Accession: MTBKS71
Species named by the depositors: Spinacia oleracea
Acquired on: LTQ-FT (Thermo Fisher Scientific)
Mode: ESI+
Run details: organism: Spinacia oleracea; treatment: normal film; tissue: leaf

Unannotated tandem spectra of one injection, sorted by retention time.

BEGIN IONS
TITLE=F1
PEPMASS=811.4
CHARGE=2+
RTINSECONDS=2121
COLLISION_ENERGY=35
665.8 12
666.5 17
679.7 25
680.5 49
722.4 11
723.1 13
727.6 7
736.6 100
737.4 15
788.2 21
793.6 10
1065.4 9
1066.5 7
1164.5 18
1165.4 16
1166.4 5
1221.5 11
1222.5 9
END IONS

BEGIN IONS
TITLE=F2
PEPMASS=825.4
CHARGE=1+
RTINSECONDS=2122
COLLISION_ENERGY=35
447.2 31
471.5 21
479.2 27
584.0 30
621.0 38
628.8 47
666.5 16
679.8 97
685.0 25
713.3 19
749.1 41
750.2 38
751.2 100
781.6 30
793.5 26
802.1 65
803.4 56
807.3 25
END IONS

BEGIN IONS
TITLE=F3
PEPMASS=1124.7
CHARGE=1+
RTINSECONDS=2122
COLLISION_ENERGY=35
864.5 4
994.5 4
995.6 9
1038.6 7
1065.7 43
1066.6 100
1067.5 6
1096.5 4
1105.6 7
1106.6 26
END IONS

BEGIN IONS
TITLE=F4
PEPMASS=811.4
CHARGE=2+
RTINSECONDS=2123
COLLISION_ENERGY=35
666.0 21
680.1 63
680.9 13
722.6 14
727.6 6
736.6 100
737.4 21
787.8 7
788.5 10
793.1 6
994.4 5
1065.4 9
1066.4 6
1164.4 19
1165.5 14
1166.4 6
1221.5 8
1222.5 8
END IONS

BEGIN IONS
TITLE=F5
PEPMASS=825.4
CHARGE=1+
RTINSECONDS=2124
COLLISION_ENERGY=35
414.2 100
435.3 22
440.7 20
453.3 31
489.0 46
547.5 46
549.3 24
609.5 25
683.5 28
688.7 73
694.5 48
695.2 53
721.3 28
742.7 67
761.1 25
803.1 46
807.9 92
809.5 79
END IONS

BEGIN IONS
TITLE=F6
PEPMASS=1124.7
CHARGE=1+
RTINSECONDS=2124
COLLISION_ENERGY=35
864.4 4
994.5 7
995.5 9
1037.6 5
1038.5 6
1065.6 82
1066.6 100
1067.5 5
1096.6 3
1105.6 20
1106.6 24
END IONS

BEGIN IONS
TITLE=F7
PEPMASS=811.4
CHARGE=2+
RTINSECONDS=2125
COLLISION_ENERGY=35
666.2 24
666.9 7
680.1 62
680.9 17
722.7 15
728.1 10
736.7 100
737.5 24
788.2 14
788.9 6
793.3 6
793.9 7
1065.4 7
1066.4 8
1164.5 15
1165.5 26
1221.5 8
1222.5 10
END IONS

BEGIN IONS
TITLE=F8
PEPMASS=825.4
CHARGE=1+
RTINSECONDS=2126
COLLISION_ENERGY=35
276.1 41
291.5 17
454.9 40
479.2 31
519.5 18
539.2 44
582.6 17
629.1 16
671.4 10
694.4 48
728.2 100
729.5 23
731.3 43
750.7 64
758.9 47
792.1 38
793.9 63
803.3 75
END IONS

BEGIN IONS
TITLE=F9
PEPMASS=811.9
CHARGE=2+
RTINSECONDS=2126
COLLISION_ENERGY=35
666.5 41
680.1 67
680.9 59
723.0 29
728.6 9
736.7 100
737.5 83
788.5 27
793.7 10
995.5 7
1066.4 12
1067.5 6
1164.4 12
1165.4 31
1166.4 17
1221.7 8
1222.5 13
1223.5 9
END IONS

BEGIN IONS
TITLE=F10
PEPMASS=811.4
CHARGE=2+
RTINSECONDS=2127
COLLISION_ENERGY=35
666.0 21
680.1 73
681.0 13
722.3 5
722.9 16
727.7 6
736.5 100
737.4 20
787.7 11
788.5 11
793.2 6
1065.4 9
1066.4 7
1164.4 17
1165.4 17
1166.5 6
1221.5 9
1222.5 10
END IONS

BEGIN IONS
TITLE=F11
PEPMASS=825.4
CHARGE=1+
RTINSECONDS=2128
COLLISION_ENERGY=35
243.2 36
337.2 50
464.4 5
483.2 13
532.4 14
577.9 36
615.9 8
681.2 6
687.3 43
731.1 7
733.5 16
742.2 8
744.0 52
750.9 35
751.6 100
769.5 24
787.5 35
808.4 17
END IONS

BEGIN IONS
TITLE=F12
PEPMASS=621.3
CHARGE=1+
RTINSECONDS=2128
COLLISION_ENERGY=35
533.3 7
561.3 100
562.3 6
589.2 8
593.3 28
END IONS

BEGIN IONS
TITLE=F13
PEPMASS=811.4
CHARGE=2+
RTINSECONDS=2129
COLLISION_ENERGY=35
666.0 22
680.0 70
680.9 16
722.4 10
723.0 15
727.6 5
736.6 100
737.4 16
787.8 10
788.5 10
793.1 7
994.4 5
1065.4 10
1066.4 5
1164.5 23
1165.5 14
1221.5 11
1222.5 7
END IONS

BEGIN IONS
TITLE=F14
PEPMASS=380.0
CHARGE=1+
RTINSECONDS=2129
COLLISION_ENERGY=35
310.1 10
311.2 42
312.0 100
END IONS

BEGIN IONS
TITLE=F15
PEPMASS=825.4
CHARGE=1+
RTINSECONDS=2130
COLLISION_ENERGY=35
407.5 14
435.2 14
492.0 26
545.1 27
608.4 17
609.4 15
633.1 13
673.3 22
694.2 54
737.8 47
740.6 21
744.9 44
751.1 78
751.8 12
773.6 31
793.5 100
803.3 29
809.6 53
END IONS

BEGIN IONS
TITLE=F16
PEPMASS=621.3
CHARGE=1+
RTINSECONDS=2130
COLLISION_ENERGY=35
533.3 6
561.2 100
562.3 9
589.2 9
593.2 29
END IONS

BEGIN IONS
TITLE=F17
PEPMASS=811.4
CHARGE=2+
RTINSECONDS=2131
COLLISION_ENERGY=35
665.8 18
666.5 18
680.0 100
681.0 15
722.6 24
727.6 11
736.2 82
737.0 80
788.0 21
793.0 12
793.8 7
994.3 8
1065.4 14
1066.5 6
1164.4 30
1165.5 22
1221.5 15
1222.5 14
END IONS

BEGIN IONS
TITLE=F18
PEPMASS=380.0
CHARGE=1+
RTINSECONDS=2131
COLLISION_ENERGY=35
310.1 10
311.2 34
312.0 100
END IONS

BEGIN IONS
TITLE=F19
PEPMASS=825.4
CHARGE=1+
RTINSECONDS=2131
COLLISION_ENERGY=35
421.3 22
441.5 34
449.2 35
480.3 23
571.3 28
609.3 54
629.7 86
685.4 29
695.1 82
695.9 29
701.7 29
719.2 66
731.1 62
742.2 39
743.9 85
752.2 87
778.9 100
781.4 52
END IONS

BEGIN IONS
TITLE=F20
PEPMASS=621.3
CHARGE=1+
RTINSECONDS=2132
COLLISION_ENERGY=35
487.2 3
533.3 7
561.2 100
562.3 8
589.1 9
593.3 29
END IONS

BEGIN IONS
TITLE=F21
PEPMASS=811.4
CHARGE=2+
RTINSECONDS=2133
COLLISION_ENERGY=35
666.2 20
666.9 6
680.0 69
681.0 12
722.6 21
727.6 7
736.6 100
737.4 15
787.8 6
788.5 12
793.0 5
1065.4 10
1066.4 6
1164.5 20
1165.5 16
1166.5 6
1221.4 10
1222.5 9
END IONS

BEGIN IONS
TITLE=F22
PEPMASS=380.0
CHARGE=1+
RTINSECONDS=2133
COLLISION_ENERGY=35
310.1 10
311.1 34
312.0 100
END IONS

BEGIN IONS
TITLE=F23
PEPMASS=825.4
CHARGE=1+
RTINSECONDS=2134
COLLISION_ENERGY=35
311.2 16
415.3 12
435.5 27
479.5 11
492.3 13
586.8 36
695.0 15
737.1 36
750.8 12
751.6 30
786.4 37
795.0 14
799.8 62
802.1 14
802.9 17
807.6 100
809.4 14
810.5 14
END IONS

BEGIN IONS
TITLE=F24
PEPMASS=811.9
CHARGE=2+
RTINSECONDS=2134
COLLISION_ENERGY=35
666.2 16
667.0 9
679.9 15
680.5 54
681.4 5
722.8 14
723.5 7
728.1 6
737.0 100
737.9 8
788.3 10
789.0 7
1066.4 9
1164.6 9
1165.5 18
1166.4 8
1221.6 5
1222.5 9
END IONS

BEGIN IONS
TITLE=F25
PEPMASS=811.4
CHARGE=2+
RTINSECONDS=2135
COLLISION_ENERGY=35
665.8 11
666.5 12
680.1 69
681.0 11
722.7 19
728.1 6
736.6 100
737.5 16
788.1 14
793.2 8
994.3 5
1065.4 10
1066.4 6
1164.5 19
1165.5 14
1166.5 5
1221.5 11
1222.5 7
END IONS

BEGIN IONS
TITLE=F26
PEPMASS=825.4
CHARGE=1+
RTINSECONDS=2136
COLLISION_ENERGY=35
465.3 45
496.3 27
524.6 25
538.2 25
687.3 61
695.0 95
728.6 45
737.5 46
750.3 32
751.4 56
769.9 69
778.7 31
781.5 46
784.4 28
793.2 63
802.9 100
807.3 44
809.3 31
END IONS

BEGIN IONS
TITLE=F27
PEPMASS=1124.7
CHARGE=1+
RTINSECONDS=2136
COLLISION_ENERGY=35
864.5 4
994.6 7
995.6 8
1037.6 5
1038.6 6
1065.5 77
1066.6 100
1067.5 6
1096.6 4
1105.6 19
1106.6 24
END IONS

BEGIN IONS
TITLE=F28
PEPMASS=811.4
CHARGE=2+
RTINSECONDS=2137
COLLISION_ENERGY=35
665.8 12
666.5 14
679.8 35
680.5 46
722.3 10
723.0 14
727.6 7
736.6 100
737.4 19
788.1 16
789.0 5
793.4 7
1065.4 10
1066.4 6
1164.5 21
1165.5 15
1221.5 13
1222.5 7
END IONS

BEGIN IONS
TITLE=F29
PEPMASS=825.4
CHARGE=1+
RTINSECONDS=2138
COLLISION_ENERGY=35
295.1 29
448.5 19
453.2 29
490.4 37
493.9 27
677.7 39
680.6 49
683.6 40
694.5 100
695.2 38
696.7 32
701.4 29
736.2 55
751.2 88
784.4 48
793.8 34
808.4 40
811.5 58
END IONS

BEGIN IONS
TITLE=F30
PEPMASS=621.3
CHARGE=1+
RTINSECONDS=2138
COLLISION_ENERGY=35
533.3 7
561.2 100
562.3 6
589.2 9
593.3 31
END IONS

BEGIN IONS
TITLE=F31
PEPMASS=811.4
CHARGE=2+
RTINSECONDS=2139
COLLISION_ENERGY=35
666.1 21
680.1 66
681.0 12
722.4 8
723.0 9
727.6 5
736.6 100
737.4 16
788.1 15
793.2 7
794.0 5
994.4 6
1065.5 8
1066.5 6
1164.4 20
1165.5 12
1221.5 9
1222.4 7
END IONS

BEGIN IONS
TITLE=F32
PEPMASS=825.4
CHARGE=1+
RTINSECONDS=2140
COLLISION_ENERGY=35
407.0 21
432.2 33
435.5 32
441.1 19
525.5 44
592.9 18
597.5 57
647.2 17
660.2 16
680.6 91
686.6 52
693.8 100
694.4 36
709.5 81
717.8 39
751.5 98
785.4 71
809.1 15
END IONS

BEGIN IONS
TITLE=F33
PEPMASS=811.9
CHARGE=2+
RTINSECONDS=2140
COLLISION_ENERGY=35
666.2 16
667.0 8
680.3 47
681.0 20
722.8 10
723.4 7
728.0 6
736.9 100
737.9 8
788.5 14
793.6 8
1066.4 8
1164.5 7
1165.5 16
1166.5 7
1221.6 5
1222.5 8
1223.6 5
END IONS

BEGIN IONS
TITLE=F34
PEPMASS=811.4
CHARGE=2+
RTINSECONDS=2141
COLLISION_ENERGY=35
666.1 28
679.7 44
680.4 55
722.6 17
723.4 7
727.8 9
736.2 54
737.0 100
788.0 16
788.9 5
793.6 11
994.4 6
1065.4 9
1066.4 7
1164.4 21
1165.5 20
1221.6 14
1222.5 10
END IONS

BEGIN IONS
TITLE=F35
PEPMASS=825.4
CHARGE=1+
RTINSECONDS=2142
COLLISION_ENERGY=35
294.2 34
328.9 21
341.0 42
471.3 65
571.2 74
672.0 27
681.0 43
683.6 86
694.1 100
694.9 85
751.9 23
781.9 29
785.1 68
791.5 21
793.9 42
797.3 70
807.7 54
808.6 32
END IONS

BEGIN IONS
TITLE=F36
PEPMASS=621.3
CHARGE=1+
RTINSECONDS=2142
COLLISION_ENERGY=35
533.3 6
561.3 100
562.2 6
589.2 9
593.3 28
END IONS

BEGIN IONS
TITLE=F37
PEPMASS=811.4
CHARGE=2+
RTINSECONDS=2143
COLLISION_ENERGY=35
666.1 21
679.8 36
680.5 42
722.6 18
723.4 4
727.9 7
736.6 100
737.4 17
788.1 14
793.5 8
994.4 5
1065.4 10
1066.4 5
1164.5 18
1165.5 14
1166.5 5
1221.5 11
1222.5 8
END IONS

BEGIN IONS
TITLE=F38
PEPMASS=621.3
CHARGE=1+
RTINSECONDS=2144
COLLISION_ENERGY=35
533.3 6
561.2 100
562.2 7
589.2 9
593.3 31
END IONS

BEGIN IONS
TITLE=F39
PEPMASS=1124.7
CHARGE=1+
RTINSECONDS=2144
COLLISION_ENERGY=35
864.5 3
994.5 6
995.5 7
1038.6 6
1065.5 60
1066.6 100
1067.6 6
1096.5 4
1105.6 15
1106.6 26
END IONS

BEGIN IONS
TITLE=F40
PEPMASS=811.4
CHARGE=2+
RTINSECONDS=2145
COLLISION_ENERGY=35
665.8 12
666.5 16
680.0 73
680.9 11
722.3 8
723.0 12
727.6 7
736.5 100
737.5 16
788.0 14
793.2 8
994.4 6
1065.4 10
1066.4 6
1164.5 20
1165.5 15
1221.5 12
1222.5 9
END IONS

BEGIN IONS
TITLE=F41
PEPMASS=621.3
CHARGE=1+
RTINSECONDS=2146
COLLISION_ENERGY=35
533.2 6
561.3 100
562.3 5
589.3 7
593.2 28
END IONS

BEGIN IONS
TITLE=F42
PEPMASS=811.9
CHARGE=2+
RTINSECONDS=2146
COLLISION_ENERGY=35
666.5 40
680.2 74
681.0 55
723.1 29
728.5 10
736.7 100
737.5 92
788.6 24
793.7 13
1065.3 7
1066.4 14
1067.5 8
1164.4 13
1165.5 29
1166.5 20
1221.4 7
1222.5 16
1223.5 12
END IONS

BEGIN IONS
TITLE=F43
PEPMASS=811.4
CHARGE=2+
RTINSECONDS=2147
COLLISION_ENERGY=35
665.8 16
666.5 19
680.1 93
680.9 13
722.3 10
723.0 19
736.2 63
737.0 100
788.1 22
793.6 10
994.3 7
1065.5 11
1066.5 9
1164.5 27
1165.5 18
1166.6 6
1221.5 12
1222.5 12
END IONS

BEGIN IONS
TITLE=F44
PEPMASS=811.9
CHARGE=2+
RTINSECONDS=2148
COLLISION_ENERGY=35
666.3 29
667.1 10
680.2 75
681.0 28
723.0 28
728.1 9
736.7 100
737.5 51
788.5 22
793.6 13
1065.4 8
1066.4 10
1164.5 12
1165.5 29
1166.5 13
1221.5 7
1222.5 14
1223.5 6
END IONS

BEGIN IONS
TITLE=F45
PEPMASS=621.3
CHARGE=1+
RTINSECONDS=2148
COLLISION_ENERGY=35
533.2 7
561.3 100
562.2 7
589.3 8
593.2 29
END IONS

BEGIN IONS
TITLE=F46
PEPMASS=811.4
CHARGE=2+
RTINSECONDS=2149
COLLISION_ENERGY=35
666.1 23
667.0 4
680.0 68
680.9 11
722.6 18
727.8 6
736.5 100
737.4 18
788.1 15
793.0 6
793.9 4
994.3 4
1065.4 9
1066.4 6
1164.5 19
1165.5 12
1221.5 10
1222.5 9
END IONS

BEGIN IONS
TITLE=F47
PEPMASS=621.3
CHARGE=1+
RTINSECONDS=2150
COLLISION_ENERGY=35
533.3 7
561.2 100
562.3 7
589.2 7
593.3 29
END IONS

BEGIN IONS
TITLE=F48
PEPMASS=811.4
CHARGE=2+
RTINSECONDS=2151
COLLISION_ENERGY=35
666.1 22
666.9 7
679.7 36
680.5 45
722.6 18
723.4 6
727.7 6
736.6 100
737.4 20
788.1 18
793.0 7
994.4 6
1065.4 10
1066.4 6
1164.4 19
1165.5 15
1221.5 11
1222.4 9
END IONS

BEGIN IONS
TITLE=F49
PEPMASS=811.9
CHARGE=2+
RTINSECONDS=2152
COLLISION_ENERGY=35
666.2 26
667.0 18
680.2 73
680.9 42
681.5 14
722.9 17
723.5 19
728.1 8
736.8 100
737.5 93
788.6 31
793.7 17
1066.4 12
1164.6 14
1165.5 25
1166.5 19
1222.5 16
1223.5 12
END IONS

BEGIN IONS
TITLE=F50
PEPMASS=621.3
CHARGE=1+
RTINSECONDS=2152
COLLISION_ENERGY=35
533.2 7
561.2 100
562.2 10
589.1 9
593.2 31
END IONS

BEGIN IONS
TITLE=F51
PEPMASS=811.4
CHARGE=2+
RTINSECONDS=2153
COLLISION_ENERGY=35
666.1 31
667.0 6
679.7 48
680.5 60
681.3 6
722.7 22
723.5 7
727.7 9
736.3 61
736.9 100
788.2 22
793.3 8
1065.4 14
1066.4 8
1164.5 29
1165.5 18
1221.6 14
1222.5 12
END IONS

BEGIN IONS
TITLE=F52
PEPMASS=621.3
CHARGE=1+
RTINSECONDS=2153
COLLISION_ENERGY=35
533.3 7
561.3 100
562.3 6
589.2 9
593.3 29
END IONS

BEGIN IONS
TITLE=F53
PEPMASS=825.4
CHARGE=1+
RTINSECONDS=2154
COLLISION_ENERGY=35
309.3 24
393.4 21
479.0 21
524.3 33
597.8 23
679.0 32
694.2 46
694.9 47
733.9 27
737.7 21
743.9 41
748.8 27
750.8 100
781.5 27
791.5 22
802.1 42
807.8 46
808.5 28
END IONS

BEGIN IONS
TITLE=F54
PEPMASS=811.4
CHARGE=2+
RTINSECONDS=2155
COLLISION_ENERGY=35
666.1 35
680.1 100
681.0 15
722.6 28
723.5 6
727.7 8
736.2 70
737.0 93
788.0 18
792.8 7
793.5 13
994.4 7
1065.4 13
1066.4 8
1164.5 32
1165.5 19
1221.5 17
1222.5 11
END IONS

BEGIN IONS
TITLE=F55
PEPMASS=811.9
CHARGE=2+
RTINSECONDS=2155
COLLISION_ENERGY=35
666.2 22
667.0 15
680.2 62
680.9 39
723.1 24
727.8 5
728.5 8
736.8 100
737.5 56
788.2 12
788.9 9
793.5 11
1066.4 13
1164.5 10
1165.5 27
1166.5 14
1222.5 14
1223.5 5
END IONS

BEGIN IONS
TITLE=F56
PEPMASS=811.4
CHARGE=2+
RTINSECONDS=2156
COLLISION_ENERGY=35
665.9 20
666.5 19
679.7 51
680.4 61
722.6 29
727.7 8
736.2 75
737.0 100
788.0 24
793.1 8
793.9 9
1065.4 13
1066.4 12
1164.4 28
1165.5 19
1166.5 7
1221.4 12
1222.5 11
END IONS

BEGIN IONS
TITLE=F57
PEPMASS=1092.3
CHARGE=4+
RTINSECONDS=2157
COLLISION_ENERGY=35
425.1 12
619.9 13
1019.4 15
1058.7 100
1059.6 13
1063.6 12
1072.5 43
1142.9 21
1159.5 16
1220.9 62
1270.1 17
1312.8 24
1313.4 24
1327.5 16
1393.2 14
1414.1 17
1607.9 17
1677.0 13
END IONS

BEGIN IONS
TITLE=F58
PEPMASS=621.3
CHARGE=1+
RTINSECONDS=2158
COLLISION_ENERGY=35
533.3 7
561.2 100
562.3 7
589.2 8
593.3 29
END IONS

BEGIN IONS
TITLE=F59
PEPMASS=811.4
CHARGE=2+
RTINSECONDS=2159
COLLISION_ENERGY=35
665.8 15
666.5 16
680.0 72
680.9 17
722.6 18
728.0 5
736.6 100
737.4 15
787.8 10
788.4 9
793.1 5
1065.4 9
1066.4 7
1164.5 19
1165.5 15
1166.5 6
1221.5 10
1222.5 11
END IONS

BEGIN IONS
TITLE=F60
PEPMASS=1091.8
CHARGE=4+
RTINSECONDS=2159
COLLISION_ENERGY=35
494.0 21
730.0 72
754.3 34
854.5 18
931.7 24
1056.1 19
1072.3 46
1105.3 38
1155.5 18
1158.2 45
1193.0 32
1220.7 100
1222.2 20
1362.6 16
1363.3 16
1393.3 39
1466.9 40
1642.2 17
END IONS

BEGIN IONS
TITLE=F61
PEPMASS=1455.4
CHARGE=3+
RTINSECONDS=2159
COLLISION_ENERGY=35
706.6 47
1157.7 38
1214.1 50
1289.2 100
1383.2 63
1393.2 87
1438.9 50
1708.7 25
1957.6 50
END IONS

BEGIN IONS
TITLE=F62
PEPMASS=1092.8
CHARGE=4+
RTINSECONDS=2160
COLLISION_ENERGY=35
1011.6 17
1022.4 24
1048.4 22
1058.8 77
1059.4 100
1105.4 49
1143.3 84
1192.0 29
1192.6 17
1215.5 17
1221.2 41
1313.4 28
1314.2 34
1362.2 23
1363.1 42
1392.8 33
1393.7 23
1411.8 24
END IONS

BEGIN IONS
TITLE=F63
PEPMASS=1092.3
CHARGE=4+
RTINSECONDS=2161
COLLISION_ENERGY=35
513.2 20
589.4 20
664.6 38
894.1 27
944.6 41
949.5 18
978.4 30
1031.4 20
1059.5 55
1063.9 16
1064.7 48
1301.4 25
1336.3 24
1362.8 100
1384.0 40
1460.3 30
1471.1 26
1674.9 21
END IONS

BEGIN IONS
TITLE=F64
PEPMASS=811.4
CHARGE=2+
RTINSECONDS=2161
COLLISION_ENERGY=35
665.8 12
666.5 16
680.0 72
681.0 10
722.3 9
723.0 12
727.6 7
736.6 100
737.4 18
787.8 8
788.5 12
793.1 7
1065.4 8
1066.5 5
1164.4 21
1165.4 14
1221.5 9
1222.5 8
END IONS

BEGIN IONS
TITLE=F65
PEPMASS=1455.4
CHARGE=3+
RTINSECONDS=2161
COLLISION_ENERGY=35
625.0 21
629.5 25
1044.3 84
1334.5 38
1383.3 64
1393.5 27
1487.3 24
1545.1 67
1648.6 100
1858.1 93
1901.0 55
1927.0 82
END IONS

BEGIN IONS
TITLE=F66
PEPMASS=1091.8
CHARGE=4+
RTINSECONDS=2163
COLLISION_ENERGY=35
342.0 41
735.5 29
792.1 19
807.6 15
871.5 29
905.5 38
921.6 42
954.9 100
1003.5 17
1033.4 34
1059.1 29
1063.5 21
1134.6 41
1280.0 99
1313.9 69
1353.5 30
1496.9 51
1572.4 61
END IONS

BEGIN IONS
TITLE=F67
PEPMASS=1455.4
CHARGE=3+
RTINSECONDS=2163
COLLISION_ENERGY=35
596.6 24
754.4 18
1202.2 42
1295.9 15
1303.3 21
1327.6 11
1336.5 28
1384.2 24
1411.6 100
1659.0 19
END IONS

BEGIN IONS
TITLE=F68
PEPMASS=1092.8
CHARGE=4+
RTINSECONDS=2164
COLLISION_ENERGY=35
1011.4 18
1022.3 27
1048.7 19
1059.0 73
1059.8 30
1105.7 39
1143.4 100
1215.3 17
1221.7 17
1280.2 13
1313.9 83
1362.9 62
1392.8 17
1393.5 28
1411.9 19
1657.8 12
1713.8 14
1831.9 13
END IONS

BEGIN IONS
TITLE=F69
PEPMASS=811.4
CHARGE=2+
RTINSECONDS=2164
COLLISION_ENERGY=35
666.1 21
680.1 68
680.9 10
722.3 11
723.0 8
727.5 5
736.6 100
737.4 13
787.8 8
788.5 10
793.5 7
1065.3 8
1066.4 6
1164.5 18
1165.5 13
1166.6 6
1221.4 12
1222.5 9
END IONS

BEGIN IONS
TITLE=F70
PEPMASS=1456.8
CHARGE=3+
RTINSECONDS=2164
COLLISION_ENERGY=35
772.1 39
955.4 68
1000.7 30
1045.7 42
1046.4 22
1171.6 38
1320.0 34
1337.1 71
1353.8 52
1363.1 32
1366.9 21
1394.0 89
1432.6 47
1469.6 52
1658.1 45
1694.7 21
1743.8 36
1768.0 100
END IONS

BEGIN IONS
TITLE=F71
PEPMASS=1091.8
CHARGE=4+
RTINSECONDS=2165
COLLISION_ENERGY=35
977.4 23
1011.1 19
1048.4 36
1058.5 19
1059.1 99
1105.4 48
1143.2 78
1192.1 67
1221.0 41
1280.4 20
1313.7 100
1362.5 44
1392.6 44
1393.3 44
1411.7 38
1515.9 18
1608.0 32
1657.4 29
END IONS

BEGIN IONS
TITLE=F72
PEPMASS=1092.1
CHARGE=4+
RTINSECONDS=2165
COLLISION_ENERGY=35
391.2 21
605.6 53
641.5 13
883.5 47
921.5 20
979.6 51
989.7 26
1047.7 63
1056.1 19
1063.6 100
1064.4 20
1362.2 61
1856.3 30
END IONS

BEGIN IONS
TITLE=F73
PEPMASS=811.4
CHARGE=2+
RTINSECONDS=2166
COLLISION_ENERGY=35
666.1 22
680.1 71
681.0 12
722.3 13
723.0 12
727.6 5
736.5 100
737.4 19
788.1 15
793.0 5
793.7 7
994.3 5
1065.4 9
1066.4 6
1164.5 22
1165.5 13
1221.5 11
1222.6 9
END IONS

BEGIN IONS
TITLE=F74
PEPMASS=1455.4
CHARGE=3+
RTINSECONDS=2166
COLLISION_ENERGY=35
478.3 10
580.3 22
772.7 12
954.9 100
993.4 27
1222.9 13
1290.1 25
1402.7 10
1411.6 20
1438.7 44
1519.8 13
1600.3 30
END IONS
